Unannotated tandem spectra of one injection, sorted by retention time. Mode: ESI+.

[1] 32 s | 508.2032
120.081 / 100; 166.086 / 94; 167.090 / 12; 121.084 / 8; 149.060 / 7; 145.052 / 4; 103.053 / 3; 131.049 / 3; 163.061 / 2; 127.036 / 2; 365.104 / 2

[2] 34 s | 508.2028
166.086 / 100; 120.081 / 80; 121.084 / 15; 167.090 / 11; 149.059 / 8; 145.050 / 5; 166.055 / 4; 168.066 / 4

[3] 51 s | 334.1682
110.072 / 100; 129.102 / 55; 149.060 / 44; 143.081 / 27; 84.082 / 22; 130.050 / 15; 181.110 / 14; 209.104 / 13; 86.098 / 11; 104.056 / 10; 105.034 / 8; 84.046 / 8; 171.068 / 8; 111.071 / 7; 176.122 / 7; 173.106 / 6; 93.044 / 6; 191.085 / 6; 234.126 / 5; 106.054 / 5; 130.091 / 5; 177.101 / 5; 143.119 / 5; 178.136 / 5; 195.111 / 5

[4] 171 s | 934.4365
934.437 / 100; 746.356 / 51; 688.315 / 44; 787.383 / 42; 500.236 / 30; 670.305 / 27; 769.374 / 24; 429.198 / 23; 747.359 / 23; 599.297 / 22; 599.276 / 22; 617.279 / 20; 689.316 / 15; 282.144 / 14; 788.388 / 14; 652.296 / 14; 470.224 / 13; 770.373 / 11; 411.189 / 11; 751.363 / 10; 300.156 / 10; 581.260 / 10; 501.238 / 10; 302.137 / 9; 401.201 / 9; 671.307 / 9; 600.298 / 8; 618.278 / 7

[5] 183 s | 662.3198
622.029 / 100; 138.055 / 44; 204.086 / 43; 186.076 / 19; 126.056 / 17; 168.067 / 16; 144.068 / 12; 540.004 / 8; 558.010 / 6; 205.092 / 5; 139.059 / 4

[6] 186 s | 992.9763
204.087 / 100; 186.076 / 46; 138.055 / 32; 168.068 / 21; 126.056 / 17; 222.098 / 12; 205.089 / 10; 781.391 / 5; 983.972 / 5; 144.063 / 4; 365.103 / 4; 984.462 / 4; 631.336 / 4; 781.905 / 4; 975.459 / 4; 139.060 / 3; 772.388 / 3; 984.956 / 3

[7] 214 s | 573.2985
173.129 / 100; 201.126 / 19; 86.098 / 18; 531.278 / 13; 310.179 / 11; 411.226 / 10; 147.114 / 9; 174.133 / 9; 531.782 / 9; 425.723 / 9; 226.083 / 9; 136.076 / 8; 546.281 / 7; 540.267 / 6; 355.126 / 6; 129.104 / 5; 426.221 / 5; 456.172 / 5; 422.212 / 5; 438.164 / 5; 564.288 / 5; 237.125 / 5; 537.274 / 5; 436.214 / 5; 474.713 / 5; 130.087 / 4; 327.132 / 4; 192.102 / 4

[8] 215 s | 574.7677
173.129 / 100; 86.097 / 19; 201.124 / 18; 310.177 / 13; 147.113 / 11; 226.082 / 10; 411.224 / 10; 174.133 / 9; 355.126 / 9; 425.723 / 7; 129.104 / 6; 136.075 / 6; 130.088 / 6; 311.177 / 5; 440.214 / 5; 237.127 / 5; 541.266 / 4; 426.222 / 4; 327.131 / 4; 428.177 / 4; 198.088 / 4; 540.272 / 4; 412.228 / 4; 128.107 / 4; 474.709 / 3; 410.170 / 3; 531.276 / 3; 456.175 / 3

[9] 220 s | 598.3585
244.130 / 100; 147.077 / 24; 245.134 / 15; 227.104 / 8; 130.050 / 5; 216.135 / 5; 311.174 / 5; 416.216 / 4; 86.098 / 4; 216.101 / 4; 544.313 / 4; 101.072 / 3; 169.134 / 3; 70.065 / 3; 173.129 / 3; 129.103 / 3; 329.181 / 3; 440.255 / 2; 201.125 / 2; 303.132 / 2; 398.208 / 2; 197.130 / 2

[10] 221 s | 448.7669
226.157 / 100; 229.156 / 83; 129.102 / 59; 105.066 / 51; 216.098 / 42; 306.145 / 41; 340.200 / 28; 339.240 / 27; 136.076 / 19; 181.061 / 19; 227.161 / 18; 270.184 / 15; 323.172 / 15; 305.161 / 14; 436.265 / 14; 264.143 / 13; 217.094 / 13; 84.046 / 12; 133.060 / 12; 188.103 / 11; 178.125 / 11; 342.239 / 11; 230.160 / 10; 164.040 / 10; 313.119 / 10; 86.097 / 9; 199.072 / 9; 435.273 / 9

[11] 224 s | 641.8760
244.131 / 100; 147.077 / 23; 173.130 / 14; 245.133 / 13; 333.097 / 11; 201.125 / 7; 227.103 / 7; 130.050 / 5; 216.101 / 4; 216.136 / 4; 503.250 / 4; 303.134 / 3; 185.043 / 3; 70.067 / 3; 631.348 / 3; 288.159 / 3; 129.103 / 3; 334.097 / 2; 440.254 / 2; 398.206 / 2; 530.298 / 2

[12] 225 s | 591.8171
233.130 / 100; 261.126 / 86; 187.109 / 79; 136.077 / 67; 129.104 / 52; 424.190 / 48; 211.146 / 34; 183.149 / 30; 495.227 / 29; 405.218 / 27; 70.066 / 22; 234.133 / 22; 374.209 / 17; 200.141 / 17; 591.818 / 16; 262.129 / 14; 425.188 / 14; 405.714 / 13; 315.204 / 13; 188.114 / 13; 496.231 / 10; 299.142 / 8; 86.095 / 8; 386.243 / 7; 396.196 / 7; 535.270 / 7; 549.302 / 7; 184.153 / 7

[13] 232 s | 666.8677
622.033 / 100; 217.121 / 19; 623.039 / 15; 157.136 / 9; 540.014 / 4; 640.356 / 3; 198.090 / 3; 216.100 / 3; 640.866 / 3; 70.066 / 3; 274.103 / 2; 199.108 / 2; 218.121 / 2; 584.322 / 2; 621.896 / 2

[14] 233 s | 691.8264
136.076 / 100; 250.123 / 19; 345.148 / 18; 182.084 / 14; 227.114 / 13; 601.288 / 13; 591.294 / 10; 244.146 / 10; 137.079 / 9; 165.056 / 9; 407.205 / 8; 233.096 / 8; 143.119 / 7; 86.098 / 7; 462.738 / 6; 278.116 / 6; 406.194 / 6; 119.050 / 6; 459.192 / 5; 601.795 / 5; 346.150 / 5; 442.164 / 5; 519.758 / 5; 285.155 / 4; 228.138 / 4; 613.270 / 4; 379.220 / 4; 405.179 / 4

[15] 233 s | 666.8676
622.032 / 100; 217.121 / 38; 623.034 / 17; 157.135 / 15; 540.010 / 6; 218.121 / 6; 640.862 / 5; 185.130 / 5; 86.098 / 5; 129.104 / 5; 641.350 / 4; 626.856 / 4; 664.042 / 4; 70.066 / 4; 199.115 / 4; 274.099 / 4; 584.301 / 4; 188.103 / 3; 624.039 / 3; 640.367 / 3; 317.154 / 3; 187.146 / 3; 569.322 / 3; 198.091 / 3; 231.097 / 3

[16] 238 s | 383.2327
129.103 / 100; 136.078 / 55; 226.121 / 28; 84.083 / 22; 86.098 / 22; 70.066 / 20; 157.064 / 19; 175.074 / 19; 229.159 / 18; 203.072 / 11; 197.165 / 10; 274.154 / 9; 313.162 / 8; 132.101 / 8; 244.132 / 8; 200.136 / 8; 339.209 / 7; 301.156 / 7; 257.133 / 6; 130.109 / 6; 331.157 / 6; 115.052 / 5

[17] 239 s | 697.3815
648.392 / 100; 697.381 / 85; 648.894 / 77; 201.125 / 54; 534.338 / 27; 649.396 / 26; 229.121 / 23; 628.417 / 20; 590.880 / 19; 491.791 / 18; 175.120 / 17; 534.838 / 16; 86.097 / 15; 477.795 / 15; 591.376 / 11; 478.294 / 11; 387.271 / 10; 492.293 / 10; 226.120 / 9; 639.879 / 9; 539.329 / 9; 535.343 / 8; 639.386 / 8; 640.380 / 8; 311.210 / 8; 629.424 / 7; 198.126 / 7; 500.360 / 7

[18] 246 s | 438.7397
188.072 / 100; 146.061 / 38; 159.093 / 19; 189.076 / 16; 205.100 / 16; 84.083 / 15; 183.150 / 11; 181.134 / 9; 144.083 / 9; 374.245 / 9; 129.103 / 8; 70.067 / 8; 167.120 / 6; 186.127 / 6; 215.122 / 6; 185.132 / 5; 386.243 / 5; 230.154 / 5; 132.085 / 5; 104.054 / 5; 277.168 / 5; 331.204 / 5; 118.067 / 5; 130.069 / 5; 86.098 / 4; 211.144 / 4; 147.062 / 4; 287.175 / 4

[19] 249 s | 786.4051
243.111 / 100; 390.180 / 71; 261.126 / 32; 132.078 / 26; 244.129 / 21; 226.084 / 20; 233.131 / 20; 424.190 / 19; 187.109 / 19; 129.104 / 16; 623.322 / 15; 391.184 / 14; 136.077 / 14; 373.155 / 13; 503.266 / 13; 495.231 / 12; 120.082 / 11; 245.132 / 9; 215.116 / 9; 315.206 / 7; 755.348 / 7; 521.248 / 6; 217.136 / 6; 624.326 / 6; 235.145 / 6; 262.129 / 6; 496.232 / 6; 200.140 / 6

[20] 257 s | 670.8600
201.125 / 100; 634.340 / 59; 173.131 / 56; 300.195 / 45; 270.121 / 38; 136.077 / 27; 623.036 / 26; 635.334 / 23; 337.228 / 19; 205.089 / 19; 245.131 / 17; 120.081 / 16; 217.134 / 16; 622.028 / 15; 252.138 / 14; 333.217 / 12; 235.149 / 12; 365.224 / 11; 174.133 / 11; 502.278 / 11; 537.287 / 11; 202.129 / 9; 440.233 / 9; 439.733 / 8; 521.262 / 8; 480.260 / 8; 521.767 / 8; 636.339 / 7

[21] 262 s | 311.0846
156.079 / 100; 156.013 / 40; 108.046 / 35; 311.085 / 21; 92.051 / 17; 245.106 / 12; 154.063 / 11; 218.025 / 9; 155.070 / 8; 173.060 / 8; 157.081 / 7; 230.083 / 5; 141.055 / 4; 127.052 / 3; 125.060 / 3; 110.061 / 3; 157.016 / 2; 109.049 / 2

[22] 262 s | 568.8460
136.077 / 100; 405.254 / 54; 339.207 / 52; 183.151 / 29; 502.305 / 23; 211.147 / 22; 502.276 / 18; 129.104 / 16; 387.245 / 16; 101.072 / 16; 235.147 / 15; 406.258 / 14; 132.104 / 14; 86.098 / 11; 84.082 / 11; 340.210 / 11; 231.173 / 11; 197.166 / 11; 264.139 / 11; 372.231 / 10; 137.081 / 10; 247.147 / 9; 377.260 / 9; 72.082 / 9; 292.132 / 9; 292.169 / 8; 503.312 / 8; 181.136 / 7

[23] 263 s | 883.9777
244.132 / 100; 300.195 / 66; 201.126 / 59; 883.980 / 21; 245.134 / 17; 173.131 / 16; 652.351 / 13; 463.261 / 12; 301.199 / 10; 733.881 / 10; 734.384 / 10; 147.079 / 9; 217.136 / 9; 652.854 / 8; 136.077 / 7; 816.450 / 7; 202.129 / 6; 734.886 / 5; 653.355 / 5; 435.264 / 5; 560.314 / 5; 530.289 / 5; 255.173 / 4; 235.148 / 4; 408.195 / 4; 530.788 / 4; 464.262 / 4; 707.392 / 3

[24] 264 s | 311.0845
156.079 / 100; 156.013 / 40; 108.046 / 37; 92.051 / 20; 311.084 / 18; 154.063 / 12; 245.106 / 11; 155.070 / 8; 173.060 / 8; 218.025 / 8; 157.081 / 7; 230.081 / 5; 141.055 / 4; 127.051 / 4; 110.061 / 3; 125.060 / 3; 157.015 / 3; 109.049 / 3; 93.055 / 2

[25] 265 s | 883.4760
244.131 / 100; 300.195 / 71; 201.126 / 49; 245.133 / 22; 883.480 / 20; 173.130 / 13; 652.350 / 11; 147.079 / 10; 217.136 / 10; 463.259 / 10; 301.196 / 10; 816.457 / 9; 120.084 / 7; 136.076 / 7; 734.368 / 7; 733.884 / 6; 464.262 / 6; 652.850 / 6; 530.284 / 6; 235.147 / 5; 817.451 / 5; 202.131 / 5; 435.259 / 4; 233.135 / 4; 530.781 / 4; 332.165 / 4; 502.286 / 4; 653.334 / 4

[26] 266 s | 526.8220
404.732 / 100; 183.151 / 82; 342.206 / 81; 390.734 / 68; 155.084 / 48; 342.709 / 42; 405.233 / 42; 391.235 / 33; 410.258 / 30; 211.147 / 29; 132.103 / 29; 467.275 / 28; 356.202 / 24; 70.067 / 22; 127.087 / 21; 313.695 / 19; 356.708 / 17; 184.155 / 17; 240.160 / 17; 343.210 / 15; 447.278 / 14; 254.158 / 13; 331.197 / 13; 245.189 / 13; 405.731 / 12; 317.195 / 11; 393.233 / 11; 86.098 / 11

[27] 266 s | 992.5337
992.535 / 100; 187.110 / 62; 809.429 / 47; 623.325 / 43; 185.131 / 42; 129.104 / 40; 315.206 / 38; 914.517 / 36; 801.434 / 33; 526.305 / 28; 883.445 / 28; 495.230 / 27; 654.366 / 27; 784.408 / 26; 424.190 / 24; 261.126 / 23; 357.157 / 23; 298.216 / 23; 386.244 / 23; 157.135 / 22; 549.309 / 22; 637.337 / 20; 810.429 / 19; 200.142 / 19; 897.491 / 18; 504.225 / 18; 802.434 / 16; 617.311 / 16

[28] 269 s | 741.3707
263.142 / 100; 226.157 / 24; 233.100 / 23; 217.134 / 19; 264.144 / 17; 231.173 / 15; 245.131 / 12; 615.358 / 12; 166.089 / 12; 500.279 / 11; 395.208 / 11; 261.094 / 9; 630.866 / 9; 185.092 / 9; 326.180 / 8; 633.339 / 8; 70.066 / 8; 410.215 / 8; 714.387 / 7; 389.219 / 7; 610.824 / 7; 615.871 / 7; 444.240 / 7; 515.290 / 7; 218.140 / 6; 715.404 / 6; 120.083 / 6; 458.748 / 6

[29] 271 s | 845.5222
845.523 / 100; 339.208 / 30; 452.291 / 29; 714.426 / 24; 615.357 / 23; 211.146 / 21; 502.272 / 14; 183.151 / 11; 292.133 / 10; 601.343 / 10; 715.429 / 10; 616.361 / 9; 587.363 / 8; 732.435 / 8; 453.293 / 7; 391.204 / 7; 504.286 / 7; 324.232 / 6; 522.297 / 6; 340.210 / 6; 264.138 / 5; 242.153 / 5; 405.218 / 5; 341.257 / 5; 686.432 / 4; 503.275 / 4; 212.150 / 4; 263.141 / 3

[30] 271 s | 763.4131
244.132 / 100; 147.080 / 17; 245.136 / 14; 337.229 / 12; 365.222 / 8; 217.136 / 8; 299.141 / 6; 263.144 / 6; 609.347 / 6; 366.225 / 5; 235.146 / 5; 412.222 / 5; 227.106 / 5; 212.105 / 5; 246.135 / 5; 360.191 / 4; 581.346 / 4; 507.265 / 4; 610.356 / 4; 656.325 / 3; 758.431 / 3; 655.347 / 3; 130.052 / 3; 155.081 / 3; 394.214 / 3

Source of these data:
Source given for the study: food fermentation metagenome
Instrument: maXis
Preparation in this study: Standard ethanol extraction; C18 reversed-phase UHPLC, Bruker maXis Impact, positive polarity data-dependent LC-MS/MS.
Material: Yogurt_fruit_variety_whole_milk
Food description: strawberry greek yogurt
Method: maXis Impact, C18 RP-UHPLC, positive mode LC-MS/MS
Dose: 12 uL injection
Extract: ethanol
Dataset: GFOP - Food - Plate4 fermented
MassIVE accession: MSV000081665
